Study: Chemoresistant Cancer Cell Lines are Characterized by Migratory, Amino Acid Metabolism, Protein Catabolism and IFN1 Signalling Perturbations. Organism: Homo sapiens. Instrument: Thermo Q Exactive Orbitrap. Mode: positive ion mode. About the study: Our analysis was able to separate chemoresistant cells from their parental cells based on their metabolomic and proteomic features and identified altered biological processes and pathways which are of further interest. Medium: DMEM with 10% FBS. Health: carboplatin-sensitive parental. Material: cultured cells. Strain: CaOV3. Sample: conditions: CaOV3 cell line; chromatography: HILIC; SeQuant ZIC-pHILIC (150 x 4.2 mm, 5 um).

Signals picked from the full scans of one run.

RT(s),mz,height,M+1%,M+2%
1661,85.0639,1.0e6,-,-
1662,453.4294,2.0e6,-,-
1663,464.3350,9.9e5,-,-
1663,701.4930,6.2e6,-,-
1664,341.7638,5.4e6,-,-
1664,351.2502,4.0e6,-,-
1664,331.2540,1.6e6,-,-
1664,227.1990,1.4e6,-,-
1664,340.3151,1.0e6,-,-
1665,227.6771,1.7e6,-,-
1667,340.2040,1.2e6,-,-
1668,112.0870,1.4e6,-,-
1669,276.7276,2.3e6,-,-
1675,373.2333,2.4e6,-,-
1675,760.5831,1.0e6,-,-
1684,500.7133,1.2e6,-,-
1684,145.0049,1.8e6,-,-
1685,502.7113,2.4e6,-,-
1685,506.7080,9.4e5,-,-
1689,504.7094,2.2e6,-,-
1690,145.0016,1.9e6,-,-
1694,145.0044,3.9e6,-,-
1694,144.9581,1.2e6,-,-
1695,123.0553,1.3e6,-,-
1695,156.0767,1.2e6,-,-
1698,95.0605,1.5e6,-,-
1699,112.0870,4.7e6,-,-
1699,144.9662,1.6e6,-,-
1699,303.9678,1.1e6,-,-
1701,106.0863,1.4e6,-,-
1704,215.0354,2.1e6,-,-
1704,305.9661,9.5e5,-,-
1705,217.0333,1.0e6,-,-
1705,145.0266,2.6e6,-,-
1705,147.0289,1.2e6,-,-
1707,145.0306,2.1e6,-,-
1707,147.0761,1.4e6,-,-
1708,145.8672,1.0e6,-,-
1711,145.0041,6.6e6,-,-
1711,147.0030,2.9e6,-,-
1712,146.9610,1.9e6,-,-
1715,145.0078,1.6e6,-,-
1716,416.7791,9.8e5,-,-
1719,210.8987,2.3e6,-,-
1720,333.8110,4.7e6,-,-
1720,331.8133,2.4e6,-,-
1720,330.1236,1.2e6,-,-
1720,133.9596,1.1e6,-,-
1721,145.0311,2.7e6,-,-
1721,147.0300,1.2e6,-,-
1722,144.9351,3.8e6,-,-
1722,146.9324,1.5e6,-,-
1723,146.9893,6.7e6,-,-
1725,146.9994,4.0e6,-,-
1725,145.0076,4.3e6,-,-
1725,146.9572,3.4e6,-,-
1725,147.0062,1.9e6,-,-
1726,145.0042,6.8e6,-,-
1726,234.0771,2.8e6,-,-
1726,144.1038,1.7e6,-,-
1727,145.0280,4.4e6,-,-
1727,147.0273,2.0e6,-,-
1731,147.9774,5.2e6,-,-
1734,144.9636,7.0e6,-,-
1734,145.0039,6.6e6,-,-
1734,147.0026,3.0e6,-,-
1734,146.9608,3.0e6,-,-
1735,244.8786,5.0e6,-,-
1735,242.8805,3.6e6,-,-
1735,131.9616,2.8e6,-,-
1735,426.7400,1.4e6,-,-
1738,129.9580,9.3e5,-,-
1739,146.9574,2.8e6,-,-
1740,335.8090,2.6e6,-,-
1740,120.9822,1.0e6,-,-
1741,146.9854,6.9e6,-,-
1741,146.9923,6.0e6,-,-
1741,246.8763,1.9e6,-,-
1741,212.8973,1.4e6,-,-
1742,422.7440,3.2e6,-,-
1742,322.8276,1.0e6,-,-
1742,272.2333,9.4e5,-,-
1743,123.9645,6.3e6,-,-
1743,420.7461,1.6e6,-,-
1744,511.6777,1.6e6,-,-
1747,144.9362,4.2e6,-,-
1748,424.7417,2.8e6,-,-
1748,151.0324,2.6e6,-,-
1750,145.0056,5.7e6,-,-
1750,288.2533,9.5e5,-,-
1751,144.9626,6.8e6,-,-
1752,106.9570,1.0e6,-,-
1753,387.2484,9.4e5,-,-
1754,146.9961,3.9e6,-,-
1755,144.9664,4.9e6,-,-
1755,145.0282,3.7e6,-,-
1756,144.1013,1.2e6,-,-
1757,351.2503,1.6e6,-,-
1758,238.9147,2.4e6,-,-
1759,144.9378,3.6e6,-,-
1759,147.0004,3.2e6,-,-
1759,146.9328,1.5e6,-,-
1759,144.9534,1.1e6,-,-
1760,513.6754,1.5e6,-,-
1760,515.6738,9.6e5,-,-
1762,144.9599,6.3e6,-,-
1762,145.0068,4.6e6,-,-
1762,146.9576,2.8e6,-,-
1763,475.3264,9.3e5,-,-
1765,147.0272,1.5e6,-,-
1765,145.0141,1.1e6,-,-
1766,145.0040,7.0e6,-,-
1766,144.9661,5.7e6,-,-
1766,146.9637,2.8e6,-,-
1769,146.9338,1.3e6,-,-
1770,144.9631,4.6e6,-,-
1770,146.9609,2.1e6,-,-
1773,146.9996,2.9e6,-,-
1773,146.9643,1.8e6,-,-
1773,144.9537,9.2e5,-,-
1776,145.0280,2.9e6,-,-
1778,147.0276,1.5e6,-,-
1779,144.9388,2.6e6,-,-
1779,151.8615,1.2e6,-,-
1780,144.9620,6.8e6,-,-
1780,146.9598,3.2e6,-,-
1780,147.0033,2.8e6,-,-
1780,144.1028,1.1e6,-,-
1784,144.9570,2.0e6,-,-
1790,146.9565,1.6e6,-,-
1791,144.9376,2.5e6,-,-
1791,146.9349,1.2e6,-,-
1793,145.0019,7.2e6,-,-
1793,146.9998,3.1e6,-,-
1793,146.9639,1.4e6,-,-
1794,144.9662,3.4e6,-,-
1798,145.0069,2.2e6,-,-
1798,146.9607,1.9e6,-,-
1800,145.0041,3.9e6,-,-
1802,144.9641,4.0e6,-,-
1805,144.9336,1.7e6,-,-
1805,146.9569,1.5e6,-,-
1806,145.0255,1.7e6,-,-
1812,146.9609,1.1e6,-,-
1812,146.9317,9.6e5,-,-
1814,147.0269,1.1e6,-,-
1815,144.9590,2.7e6,-,-
1815,144.9332,1.1e6,-,-
1816,147.0001,1.7e6,-,-
1819,144.9632,2.9e6,-,-
1819,144.9367,1.9e6,-,-
1819,505.7123,9.7e5,-,-
1823,144.9595,2.3e6,-,-
1824,146.9334,9.4e5,-,-
1825,145.0258,1.8e6,-,-
1833,144.9391,1.3e6,-,-
1834,145.0010,3.8e6,-,-
1834,144.9665,3.5e6,-,-
1838,144.9628,2.9e6,-,-
1840,145.0262,1.6e6,-,-
1843,145.0013,3.4e6,-,-
1856,145.0029,2.9e6,-,-
1856,147.0016,1.4e6,-,-
1857,144.9337,1.1e6,-,-
1858,144.9591,1.3e6,-,-
1866,147.0036,1.3e6,-,-
1867,144.9665,1.8e6,-,-
1868,145.0015,2.9e6,-,-
1875,144.9629,1.8e6,-,-
1882,144.9634,1.9e6,-,-
1884,475.3262,1.2e6,-,-
1887,144.9582,1.7e6,-,-
1888,144.9666,2.3e6,-,-
1892,145.0010,3.0e6,-,-
1892,147.0000,1.3e6,-,-
1892,145.0263,1.3e6,-,-
1894,144.9340,1.2e6,-,-
1896,145.0075,1.2e6,-,-
1900,144.9666,1.6e6,-,-
1902,147.0029,1.2e6,-,-
1905,144.9344,1.2e6,-,-
